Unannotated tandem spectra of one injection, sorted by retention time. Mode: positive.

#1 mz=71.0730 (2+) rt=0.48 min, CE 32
53.0394[3.21]
55.0546[100.00]
56.0498[60.97]
57.0576[77.79]
58.0653[27.95]
67.0542[15.47]
68.0496[11.22]
71.0739[20.62]
82.0652[16.74]
83.0860[5.16]
84.0809[89.32]
95.0865[4.01]
112.1123[31.53]

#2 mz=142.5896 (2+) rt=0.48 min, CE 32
67.0545[5.15]
83.0422[18.01]
83.0605[3.68]
84.0808[33.42]
84.9438[4.53]
85.0646[3.32]
93.0449[3.19]
98.9595[11.86]
110.0714[100.00]
110.9239[3.54]
111.0741[12.21]
130.0867[7.60]
155.0934[5.27]
156.0759[7.52]

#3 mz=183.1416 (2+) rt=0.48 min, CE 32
58.0652[38.13]
61.0287[13.98]
69.0336[28.37]
70.0652[8.79]
72.0807[17.09]
84.0809[49.02]
85.0282[11.18]
86.0600[14.32]
97.0286[25.71]
98.0966[56.01]
99.0441[8.97]
103.1229[26.12]
112.1122[100.00]
126.6068[35.11]
129.1386[55.71]
132.6057[9.75]
147.6133[24.83]
155.1545[11.98]
156.6171[22.63]
158.0822[23.63]
176.0918[14.60]
213.2067[9.36]

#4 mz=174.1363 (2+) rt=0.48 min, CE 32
58.0655[35.74]
69.0337[24.15]
70.0652[12.32]
72.0809[22.13]
84.0809[51.32]
84.9436[11.05]
86.0603[16.06]
97.0283[21.11]
98.0832[12.77]
98.0964[66.11]
98.9595[22.00]
103.1226[16.19]
105.6012[9.50]
112.1122[100.00]
126.6078[19.20]
128.9340[16.77]
129.1389[51.12]
132.6076[10.97]
155.1544[9.76]
156.6172[9.26]
158.0811[20.61]
176.0908[13.79]

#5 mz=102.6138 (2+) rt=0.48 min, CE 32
57.0575[27.81]
58.0654[40.92]
70.0656[3.65]
71.0730[100.00]
71.5748[9.38]
72.0809[52.49]
84.0808[21.11]
84.9599[13.26]
85.0886[40.23]
85.5909[5.51]
112.1122[41.80]
113.1164[3.71]
129.1393[5.53]

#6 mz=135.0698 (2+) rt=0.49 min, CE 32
58.0657[23.84]
70.0653[23.08]
70.9798[49.93]
72.0807[29.15]
84.0809[100.00]
84.9599[79.30]
88.9528[14.11]
88.9904[36.79]
89.1077[18.82]
96.0810[20.61]
98.0964[72.75]
103.1231[24.71]
112.1121[13.66]
112.5413[18.93]
113.5486[15.23]
116.9852[20.43]
127.1231[18.64]
224.0754[19.09]
225.0924[14.26]
226.0893[45.61]
238.0908[24.60]
256.0999[16.70]

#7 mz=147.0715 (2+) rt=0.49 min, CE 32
68.9826[8.18]
72.0809[49.71]
73.0845[53.71]
82.0526[22.11]
83.0606[7.84]
84.0809[5.04]
84.9442[6.34]
86.9927[5.17]
93.0453[4.64]
95.0600[5.49]
100.9389[6.01]
101.5584[38.60]
110.0716[100.00]
111.0749[5.28]
112.0877[4.76]
113.1158[33.08]
115.5562[9.33]
124.0691[20.64]
128.9339[5.42]
130.1423[22.74]
147.0714[4.98]
156.0775[23.44]

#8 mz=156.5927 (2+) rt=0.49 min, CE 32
60.0560[9.03]
70.0652[33.86]
72.0808[4.24]
82.0525[4.09]
83.0604[5.95]
84.0809[8.42]
84.9439[7.73]
95.0603[4.36]
98.0963[4.34]
100.9385[6.04]
104.0657[8.51]
110.0715[100.00]
111.0786[12.40]
112.0873[9.53]
112.1125[10.61]
116.0705[6.17]
127.0688[6.09]
128.9335[4.51]
133.5902[17.31]
156.5929[5.87]
158.0939[4.02]
175.1193[19.92]

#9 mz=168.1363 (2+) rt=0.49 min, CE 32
58.0653[46.29]
69.0335[23.05]
70.0654[14.69]
72.0806[21.47]
84.0808[48.73]
84.9599[27.37]
86.0601[24.74]
89.9399[14.26]
98.0964[68.46]
103.1235[18.38]
105.9348[100.00]
112.1121[97.71]
117.9347[21.08]
123.9454[23.54]
124.9743[14.70]
128.0703[19.21]
129.1386[39.04]
132.6073[17.02]
146.0815[44.24]
149.9607[79.39]
150.6156[19.68]
155.1541[14.66]

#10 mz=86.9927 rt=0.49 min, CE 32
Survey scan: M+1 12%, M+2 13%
68.9823[100.00]
86.9928[29.25]

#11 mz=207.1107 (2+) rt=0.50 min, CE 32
84.0444[49.61]
84.0808[60.89]
84.9597[6.92]
102.0549[43.70]
110.0714[100.00]
111.0748[6.43]
129.1023[19.85]
130.0498[38.45]
152.5930[11.88]
156.0762[12.46]
161.1059[8.29]
175.1026[14.81]
184.1081[24.43]
188.9572[7.51]
192.9842[15.10]
198.1055[13.24]
198.6002[6.29]
207.1106[27.66]
221.1416[19.62]
249.1408[16.35]
266.1658[11.45]
284.1720[8.81]

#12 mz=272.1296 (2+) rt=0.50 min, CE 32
84.0808[51.69]
84.9595[13.39]
88.0396[14.32]
110.0714[100.00]
129.1024[51.07]
134.0448[27.02]
167.0924[8.62]
178.9174[10.08]
195.0879[39.70]
196.9274[29.52]
200.1247[34.43]
213.1623[10.07]
214.6163[22.14]
214.9372[14.20]
234.0968[8.11]
240.9175[69.48]
244.1143[48.27]
244.2026[20.06]
258.9302[56.14]
263.6161[13.26]
272.1288[66.46]
282.1175[14.49]

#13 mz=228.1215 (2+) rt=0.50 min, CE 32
70.0288[47.83]
84.0809[100.00]
85.0846[30.69]
87.0556[40.67]
88.0394[90.92]
110.0715[79.74]
129.1024[41.77]
130.1062[21.37]
153.0900[23.91]
156.0771[91.50]
162.5869[36.72]
167.0930[19.51]
176.0923[61.04]
183.9124[30.79]
195.0884[25.10]
210.0973[75.49]
210.6024[25.66]
211.0957[39.01]
213.0981[82.37]
219.6065[59.03]
230.0014[47.24]
341.1923[32.89]

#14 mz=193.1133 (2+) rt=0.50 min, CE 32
74.0602[44.83]
84.0809[44.76]
84.9598[72.26]
100.9909[32.29]
110.0714[100.00]
128.9342[26.92]
128.9854[29.86]
129.1013[13.22]
146.9438[15.32]
146.9950[32.49]
152.5901[10.77]
161.0109[17.48]
165.0077[53.17]
169.0112[13.34]
174.9385[10.90]
174.9741[25.04]
174.9886[22.93]
175.5940[20.62]
193.1095[25.78]
221.1387[13.57]
249.1329[11.96]
284.1690[10.53]

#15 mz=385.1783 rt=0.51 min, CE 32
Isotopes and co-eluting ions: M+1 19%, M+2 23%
84.0813[4.15]
84.9594[7.71]
110.0714[6.30]
216.9503[4.50]
250.8360[3.72]
271.1978[100.00]
294.8265[4.45]
312.8338[4.73]
338.8160[6.32]
356.8244[5.89]
374.9437[5.59]
385.1786[25.71]

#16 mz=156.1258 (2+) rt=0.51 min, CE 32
58.0654[3.66]
60.0559[8.57]
70.0652[29.44]
72.0808[5.03]
83.0604[6.29]
84.0808[10.44]
84.9439[5.11]
93.0451[3.67]
95.0606[4.66]
98.0966[3.75]
100.9391[4.05]
104.0656[6.93]
110.0714[100.00]
111.0781[8.26]
111.0923[8.51]
112.0871[8.90]
112.1123[9.74]
116.0707[5.63]
127.0685[6.19]
133.5900[17.26]
158.0921[3.63]
175.1189[17.55]

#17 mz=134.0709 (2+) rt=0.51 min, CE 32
58.0655[14.26]
69.9832[41.19]
70.0655[13.34]
70.9801[58.11]
70.9878[11.67]
72.0810[20.81]
84.0809[74.12]
84.9596[100.00]
86.0964[92.38]
87.9940[31.23]
88.9528[18.25]
88.9904[49.05]
89.1081[12.44]
96.0805[14.51]
98.0966[37.70]
103.1233[13.51]
110.0708[11.37]
112.1129[12.32]
115.9886[14.40]
116.9859[20.84]
127.1228[14.39]
224.0889[12.77]

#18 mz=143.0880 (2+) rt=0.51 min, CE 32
67.0545[6.60]
83.0423[16.55]
83.0598[3.41]
84.0808[29.76]
84.9438[5.64]
85.0653[3.80]
93.0452[3.55]
98.9595[14.20]
100.9390[3.45]
110.0714[100.00]
111.0744[11.02]
130.0866[6.68]
155.0925[6.09]
156.0757[6.02]

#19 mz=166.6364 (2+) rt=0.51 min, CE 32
58.0654[16.78]
72.0809[12.38]
84.0444[35.96]
84.0808[22.50]
84.9598[100.00]
85.0888[23.27]
86.0600[36.96]
93.6014[9.04]
98.0602[12.42]
98.0962[8.80]
110.0972[11.70]
112.1122[50.20]
115.1237[10.17]
124.0756[6.01]
129.1385[35.11]
130.0503[15.64]
130.9648[15.77]
149.6099[49.90]
150.1113[6.29]
158.1248[5.84]
158.6154[8.34]
187.1061[10.80]

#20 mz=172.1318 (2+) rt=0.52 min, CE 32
58.0654[25.68]
61.0399[69.97]
72.0808[26.42]
82.9470[49.46]
84.0808[51.12]
85.0760[24.01]
96.9627[100.00]
98.0967[29.52]
98.9421[30.10]
112.0988[28.08]
112.1125[65.53]
120.6126[19.25]
125.0891[60.11]
126.0666[23.01]
126.9368[64.36]
129.1392[24.04]
133.6026[58.45]
140.9523[36.74]
144.9470[18.98]
156.1499[17.91]
166.1340[19.41]
198.0752[21.70]

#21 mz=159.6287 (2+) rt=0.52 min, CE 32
64.9365[3.74]
70.0288[5.30]
82.9470[14.14]
96.9627[100.00]
98.9420[9.22]
108.9262[5.97]
112.1124[4.76]
126.9372[8.94]
129.1386[5.08]
140.9526[23.99]

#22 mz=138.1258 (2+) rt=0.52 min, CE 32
56.0497[6.42]
58.0654[35.47]
71.0729[12.09]
72.0809[53.52]
84.0444[42.46]
84.0808[100.00]
84.9597[10.58]
85.0889[16.59]
86.0600[27.71]
95.0493[5.79]
96.0443[9.61]
98.0962[23.07]
102.0184[6.97]
106.5917[12.15]
110.0710[4.90]
112.1121[56.54]
121.0280[6.81]
129.1387[19.27]
130.0508[12.51]
130.0862[31.05]
147.1132[4.97]
155.1545[4.89]

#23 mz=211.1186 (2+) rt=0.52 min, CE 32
84.0808[100.00]
84.9599[7.70]
110.0714[66.11]
112.1121[5.99]
124.0685[7.95]
128.0702[9.20]
129.1023[19.13]
129.1385[5.15]
130.0858[7.99]
138.0659[6.59]
156.0764[12.52]
182.9811[4.94]
183.0278[12.77]
188.6067[6.26]
192.9477[4.51]
193.9968[29.61]
197.6118[6.64]
202.1112[17.72]
202.6047[17.98]
229.0333[14.15]
258.0991[11.69]
275.1248[20.94]

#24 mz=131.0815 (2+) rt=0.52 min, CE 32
51.0576[3.64]
64.5626[10.81]
68.9324[4.40]
78.5603[27.10]
84.0808[61.62]
84.9276[11.10]
84.9597[100.00]
85.0845[84.03]
86.9427[16.65]
91.0517[11.99]
101.5632[21.91]
102.0639[3.67]
102.9380[15.33]
111.0916[4.86]
112.9218[5.36]
128.0715[3.24]
129.1026[14.31]
139.0871[5.67]
147.1125[5.59]
157.0973[4.13]
185.0920[5.46]

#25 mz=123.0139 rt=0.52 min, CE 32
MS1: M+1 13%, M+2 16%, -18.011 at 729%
68.9822[65.77]
84.0812[60.94]
86.9924[70.56]
95.0493[100.00]

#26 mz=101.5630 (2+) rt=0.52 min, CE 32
57.0576[21.45]
58.0653[27.81]
68.9822[40.06]
71.0730[100.00]
72.0808[37.06]
82.9283[3.55]
84.0809[35.82]
85.0888[36.06]
86.9928[11.92]
112.1119[37.48]
129.1390[5.90]
146.1650[3.35]
151.8699[3.27]
156.0581[3.02]

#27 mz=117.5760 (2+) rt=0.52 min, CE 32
60.0446[19.20]
70.0651[3.81]
70.9798[4.86]
71.0687[8.42]
71.9517[5.38]
72.0807[8.62]
84.0809[33.25]
84.9597[100.00]
100.1119[21.34]
130.0870[9.35]

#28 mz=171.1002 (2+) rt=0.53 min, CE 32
84.0808[100.00]
84.9597[3.99]
85.0842[4.89]
88.9527[8.14]
89.0710[5.97]
100.0757[6.17]
110.0712[49.34]
111.0745[3.85]
122.0717[4.56]
129.1037[3.68]
139.0351[9.38]
139.5830[3.27]
142.5904[3.84]
150.0666[4.44]
156.0762[32.54]
162.5882[5.23]
167.0923[14.26]
171.1017[9.17]
178.0613[5.09]
195.0873[22.30]
213.0983[30.35]

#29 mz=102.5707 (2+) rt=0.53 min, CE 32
57.0577[4.24]
58.0656[6.26]
71.0731[19.93]
71.9518[10.59]
72.0808[10.74]
84.0812[5.85]
84.9597[100.00]
85.0887[8.29]
112.1125[7.98]

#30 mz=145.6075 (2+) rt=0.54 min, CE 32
72.0810[100.00]
75.0918[12.50]
112.1122[35.86]
122.0023[6.24]
129.1389[27.71]

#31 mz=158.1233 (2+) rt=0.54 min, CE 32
82.9469[4.46]
90.9767[100.00]
96.9627[30.40]
110.0713[3.50]
140.9524[4.76]

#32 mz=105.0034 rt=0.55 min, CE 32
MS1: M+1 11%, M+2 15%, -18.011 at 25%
68.9823[100.00]
86.9928[53.08]
105.0032[8.76]

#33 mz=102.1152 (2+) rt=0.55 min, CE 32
57.0576[7.75]
58.0654[9.80]
69.9834[4.46]
71.0731[30.47]
71.9522[8.18]
72.0809[13.71]
84.0808[27.42]
84.9598[100.00]
85.0889[11.66]
112.1120[11.30]

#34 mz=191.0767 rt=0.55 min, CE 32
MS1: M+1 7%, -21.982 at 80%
122.9246[0.61]
191.0768[100.00]

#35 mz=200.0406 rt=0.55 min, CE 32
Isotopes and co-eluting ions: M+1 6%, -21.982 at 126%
50.0066[0.68]
50.0125[0.77]
62.9818[0.82]
117.9873[1.24]
132.0537[0.69]
154.0350[0.57]
200.0407[100.00]

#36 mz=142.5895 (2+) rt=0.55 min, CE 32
66.9336[3.22]
67.0546[5.37]
83.0422[16.27]
83.0605[4.37]
84.0808[31.57]
84.9440[6.74]
98.9596[21.79]
100.9387[4.60]
110.0714[100.00]
111.0743[10.14]
128.9338[5.23]
130.0863[6.87]
142.5893[3.42]
155.0933[5.66]
156.0758[7.86]

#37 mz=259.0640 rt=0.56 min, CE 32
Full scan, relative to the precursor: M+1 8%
122.9246[23.30]
191.0767[100.00]

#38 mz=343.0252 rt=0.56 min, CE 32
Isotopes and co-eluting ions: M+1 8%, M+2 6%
191.0766[12.25]
207.0504[100.00]
223.1915[4.12]

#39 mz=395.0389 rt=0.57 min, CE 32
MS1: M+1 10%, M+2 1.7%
122.9246[26.29]
190.9125[3.08]
191.0768[100.00]
259.0645[4.90]
327.0482[5.49]

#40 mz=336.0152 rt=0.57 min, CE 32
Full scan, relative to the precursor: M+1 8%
200.0407[100.00]

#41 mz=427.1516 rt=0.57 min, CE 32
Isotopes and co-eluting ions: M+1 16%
191.0766[100.00]
359.1638[17.46]

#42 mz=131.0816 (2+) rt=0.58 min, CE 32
64.5632[3.88]
78.5604[8.68]
84.0808[36.35]
85.0845[100.00]
86.9429[3.68]
101.5634[8.02]
102.9375[3.19]
129.1022[4.98]

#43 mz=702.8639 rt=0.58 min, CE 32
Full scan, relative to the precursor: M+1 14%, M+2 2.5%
90.9767[39.43]
158.9642[40.01]
191.0766[4.78]
207.0509[3.16]
226.9516[100.00]
294.9390[7.05]
362.9268[28.88]
430.9143[9.03]

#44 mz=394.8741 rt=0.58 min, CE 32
122.9247[36.91]
164.9306[4.98]
180.9042[5.24]
190.9121[3.22]
191.0768[100.00]
214.9494[4.10]
238.9664[6.81]
259.0641[5.59]
302.9645[3.30]
325.9977[6.99]
327.0560[4.30]

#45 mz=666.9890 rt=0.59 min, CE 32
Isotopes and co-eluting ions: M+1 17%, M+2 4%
90.9767[4.56]
106.9508[8.27]
112.8957[5.54]
122.9246[20.61]
174.9387[3.94]
190.9119[3.11]
191.0767[100.00]
200.0412[6.41]
207.0505[6.90]
226.9507[3.77]
242.9261[16.82]
258.8990[11.82]
259.0644[5.83]
327.0522[46.66]
350.8340[4.29]
395.0197[5.79]

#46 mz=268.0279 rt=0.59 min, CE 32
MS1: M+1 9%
164.9299[8.64]
199.9934[7.07]
200.0405[100.00]

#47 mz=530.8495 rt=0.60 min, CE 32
80.9482[7.14]
112.8957[13.21]
114.8937[7.64]
120.0040[5.88]
122.9246[8.80]
150.0140[21.35]
164.9296[8.51]
165.9882[6.39]
186.9121[12.77]
191.0767[72.56]
200.0406[100.00]
201.0435[7.45]
207.0504[7.63]
216.0150[9.50]
219.0828[10.96]
238.9651[6.31]
244.8699[6.81]
260.8443[6.93]
305.1201[13.99]
325.9942[14.54]
327.0557[16.08]
328.8485[6.05]

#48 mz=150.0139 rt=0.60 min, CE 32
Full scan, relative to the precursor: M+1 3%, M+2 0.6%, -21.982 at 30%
62.9819[39.33]
120.0032[100.00]
150.0138[83.20]

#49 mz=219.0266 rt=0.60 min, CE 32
62.9819[10.19]
82.9449[53.82]
86.9930[7.89]
90.9766[16.86]
159.0505[100.00]
177.0610[53.76]
202.0562[7.19]

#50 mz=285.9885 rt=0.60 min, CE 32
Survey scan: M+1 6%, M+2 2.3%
120.0033[13.70]
150.0139[100.00]
180.9039[5.30]

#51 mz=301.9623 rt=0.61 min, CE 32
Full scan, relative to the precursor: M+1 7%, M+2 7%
112.1116[3.17]
129.1384[6.03]
150.0134[4.47]
155.0423[3.33]
164.9300[4.82]
165.9877[100.00]
169.0949[4.40]
169.9857[27.32]
170.0916[14.64]
177.0242[3.43]
179.0902[4.87]
185.9605[14.70]
186.9118[25.51]
196.8774[10.35]
197.0999[11.21]
200.0404[4.67]
211.1051[18.93]
234.0462[26.49]
239.0504[3.98]
244.8689[11.51]
257.0617[4.27]
258.0634[3.98]

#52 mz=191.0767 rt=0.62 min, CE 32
173.0296[83.72]
191.0774[100.00]

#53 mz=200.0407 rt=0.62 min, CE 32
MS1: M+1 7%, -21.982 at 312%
50.0123[1.35]
62.9820[2.44]
200.0403[100.00]

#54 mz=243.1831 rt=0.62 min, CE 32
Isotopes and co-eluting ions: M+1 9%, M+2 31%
104.1071[100.00]

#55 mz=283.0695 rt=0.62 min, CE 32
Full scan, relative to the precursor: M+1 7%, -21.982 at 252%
152.9589[0.72]
155.0439[0.90]
266.0744[0.68]
283.0695[100.00]

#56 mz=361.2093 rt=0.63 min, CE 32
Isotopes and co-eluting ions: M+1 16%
104.1070[100.00]

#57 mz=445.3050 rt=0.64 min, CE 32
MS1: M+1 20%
104.1074[100.00]
194.1140[15.08]
302.8065[22.64]
396.4061[15.34]

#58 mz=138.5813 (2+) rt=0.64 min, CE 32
56.0498[18.81]
69.0334[6.59]
70.0470[3.16]
84.0445[100.00]
84.0808[92.63]
85.0285[11.04]
85.0481[3.96]
85.0841[4.54]
95.0491[3.12]
96.0444[23.17]
107.0653[19.14]
110.0600[3.19]
115.5786[14.61]
121.0284[3.05]
129.1032[5.48]
130.0865[78.47]
131.0905[4.94]
147.1126[19.21]
150.0924[4.26]

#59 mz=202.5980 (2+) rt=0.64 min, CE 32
70.0652[4.79]
84.0445[19.29]
84.0809[12.66]
87.0552[4.10]
102.0546[4.35]
112.0878[6.70]
112.1122[57.67]
129.1063[7.81]
129.1387[100.00]
130.0501[14.61]
142.0483[4.74]
150.0187[9.11]
157.0614[3.42]
167.0460[4.05]
175.1196[7.40]
185.0564[7.68]
185.0937[3.28]
195.1140[3.49]
258.1445[4.54]

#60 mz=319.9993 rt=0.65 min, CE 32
70.0653[34.63]
84.0812[99.93]
86.0970[34.96]
110.0710[40.04]
129.1030[100.00]
130.0510[30.41]
133.0610[94.39]
159.0758[45.86]
159.1024[65.88]
175.1178[49.23]
195.2221[33.64]
232.9593[62.70]

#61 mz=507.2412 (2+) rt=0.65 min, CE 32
84.0808[6.92]
87.0553[3.56]
88.0394[4.04]
110.0714[44.48]
129.1021[6.81]
175.1191[3.43]
235.0819[3.92]
253.0926[7.81]
328.6577[7.10]
392.7067[25.76]
393.2084[8.15]
404.2290[5.75]
434.6827[3.87]
443.1943[7.79]
450.2220[3.75]
498.2379[10.34]
498.7298[17.24]
499.2270[6.00]
507.2421[100.00]
519.2527[5.87]
532.3204[7.07]
647.3485[9.08]

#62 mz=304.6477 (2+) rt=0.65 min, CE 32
56.0498[14.99]
74.0601[62.55]
84.0445[25.00]
84.0808[28.03]
102.0550[9.25]
106.0498[8.23]
129.1022[100.00]
140.0704[16.20]
168.0649[11.19]
175.1179[8.37]
185.0903[12.04]
198.9739[9.03]
203.1027[47.19]
216.1339[26.27]
216.9861[9.84]
231.0972[16.24]
291.1664[9.76]
295.6412[12.47]
304.6497[10.32]
378.1982[42.58]
489.2376[9.55]
507.2368[11.62]

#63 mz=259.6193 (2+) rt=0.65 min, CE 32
86.0966[3.90]
87.1003[4.92]
104.1069[79.69]
105.1106[100.00]
106.1123[4.81]
124.9998[11.29]
126.0030[4.88]
184.0730[6.17]
185.0771[10.14]

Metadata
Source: Homo sapiens
Mass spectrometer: Thermo Q Exactive HF-X Orbitrap
Study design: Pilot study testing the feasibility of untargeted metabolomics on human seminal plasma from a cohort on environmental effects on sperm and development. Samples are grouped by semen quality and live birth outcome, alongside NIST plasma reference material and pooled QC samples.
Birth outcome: Live birth
Clinical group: normal semen quality
Material: seminal plasma
Sample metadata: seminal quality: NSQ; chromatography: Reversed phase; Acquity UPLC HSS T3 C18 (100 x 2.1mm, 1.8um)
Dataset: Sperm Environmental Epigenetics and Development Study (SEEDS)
